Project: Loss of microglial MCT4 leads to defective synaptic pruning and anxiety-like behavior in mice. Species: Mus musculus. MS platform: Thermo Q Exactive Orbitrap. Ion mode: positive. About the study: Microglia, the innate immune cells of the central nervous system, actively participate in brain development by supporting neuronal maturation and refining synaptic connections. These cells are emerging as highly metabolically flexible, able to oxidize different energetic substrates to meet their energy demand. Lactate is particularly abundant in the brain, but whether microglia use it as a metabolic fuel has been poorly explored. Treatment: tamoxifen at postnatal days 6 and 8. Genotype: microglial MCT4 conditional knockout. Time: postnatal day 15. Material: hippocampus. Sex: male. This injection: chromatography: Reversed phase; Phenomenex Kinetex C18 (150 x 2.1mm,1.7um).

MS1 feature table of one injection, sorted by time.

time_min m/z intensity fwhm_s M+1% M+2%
0.75 112.007 2.1e5 5 - -
0.75 173.079 2.0e5 3 - -
0.75 349.934 1.6e5 4 - -
0.75 187.058 1.6e5 2 - -
0.75 130.509 1.6e5 6 - -
0.75 84.057 1.2e5 8 - -
0.75 183.986 1.0e5 8 - -
0.75 202.485 8.6e4 3 - -
0.75 134.040 5.6e5 6 - -
0.75 163.133 4.8e5 68 - -
0.75 142.948 4.3e5 6 - -
0.75 196.017 4.2e5 5 - -
0.75 158.013 3.5e5 4 - -
0.75 126.537 3.1e5 3 - -
0.75 123.051 2.8e5 4 - -
0.75 97.969 2.4e5 8 - -
0.75 160.006 2.4e5 4 - -
0.75 225.956 2.3e5 5 - -
0.75 368.978 2.3e5 5 - -
0.75 151.036 2.0e5 8 - -
0.75 90.009 1.8e5 9 - -
0.75 106.023 1.5e5 2 - -
0.75 120.966 1.4e5 4 - -
0.75 110.016 1.4e5 5 - -
0.75 332.934 1.4e5 5 - -
0.75 171.006 1.4e5 7 - -
0.75 162.034 1.4e5 5 - -
0.75 75.064 1.3e5 6 - -
0.75 164.930 1.3e5 2 - -
0.75 153.034 1.2e5 4 - -
0.75 140.996 1.2e5 8 - -
0.75 154.984 1.1e5 12 - -
0.75 242.525 1.1e5 4 - -
0.75 283.961 1.1e5 9 - -
0.75 111.024 1.1e5 4 - -
0.75 151.097 9.9e4 3 - -
0.75 210.471 9.8e4 4 - -
0.75 253.972 9.7e4 3 - -
0.75 243.017 9.6e4 7 - -
0.75 140.021 9.0e4 6 - -
0.75 315.943 8.9e4 9 - -
0.75 154.985 8.9e4 4 - -
0.75 176.499 8.7e4 5 - -
0.75 190.029 8.6e4 4 - -
0.75 182.977 8.4e4 12 - -
0.75 103.032 8.4e4 4 - -
0.75 267.989 8.1e4 5 - -
0.75 113.960 7.5e4 9 - -
0.75 243.006 7.3e4 3 - -
0.75 156.024 6.8e4 2 - -
0.76 88.076 5.7e5 9 - -
0.76 106.539 2.6e5 7 - -
0.76 232.961 1.8e5 6 - -
0.76 209.984 1.6e5 4 - -
0.76 275.935 1.1e5 6 - -
0.76 90.977 1.1e5 5 - -
0.76 107.070 1.1e5 40 - -
0.76 110.023 1.1e5 8 - -
0.76 261.917 9.6e4 4 - -
0.76 238.000 8.9e4 5 - -
0.76 180.045 7.0e4 4 - -
0.76 313.889 6.0e4 2 - -
0.77 104.964 2.5e5 8 - -
0.77 95.031 1.4e5 7 - -
0.77 174.034 1.2e5 9 - -
0.77 445.003 4.8e4 3 - -
0.77 177.958 3.3e5 9 - -
0.77 189.958 6.8e4 7 - -
0.78 182.029 1.7e5 6 - -
0.78 288.942 1.1e5 14 - -
0.78 110.017 9.9e4 2 - -
0.78 130.978 6.1e4 5 - -
0.78 86.026 4.0e5 6 - -
0.78 94.012 6.0e4 4 - -
0.78 128.987 5.7e4 2 - -
0.78 255.232 5.1e4 3 - -
0.79 229.975 4.1e5 9 - -
0.79 222.504 2.3e5 11 - -
0.79 428.028 1.4e5 7 - -
0.79 500.951 1.1e5 6 - -
0.79 76.076 9.4e4 8 - -
0.79 312.004 6.0e4 5 - -
0.79 214.003 2.5e5 11 - -
0.79 444.000 2.5e5 9 - -
0.79 235.031 1.6e5 7 - -
0.79 448.979 1.1e5 8 - -
0.79 178.992 6.9e4 4 - -
0.79 242.536 5.1e4 2 - -
0.79 220.891 4.9e4 2 - -
0.80 223.523 6.9e4 12 - -
0.80 186.993 6.0e4 3 - -
0.80 113.968 5.4e4 3 - -
0.80 271.917 1.2e5 5 - -
0.80 393.018 1.1e5 11 - -
0.80 287.889 8.8e4 4 - -
0.80 224.949 8.1e4 3 - -
0.80 157.086 6.6e4 14 - -
0.80 234.928 6.3e4 10 - -
0.80 167.107 4.3e4 1 - -
0.80 238.928 4.0e4 2 - -
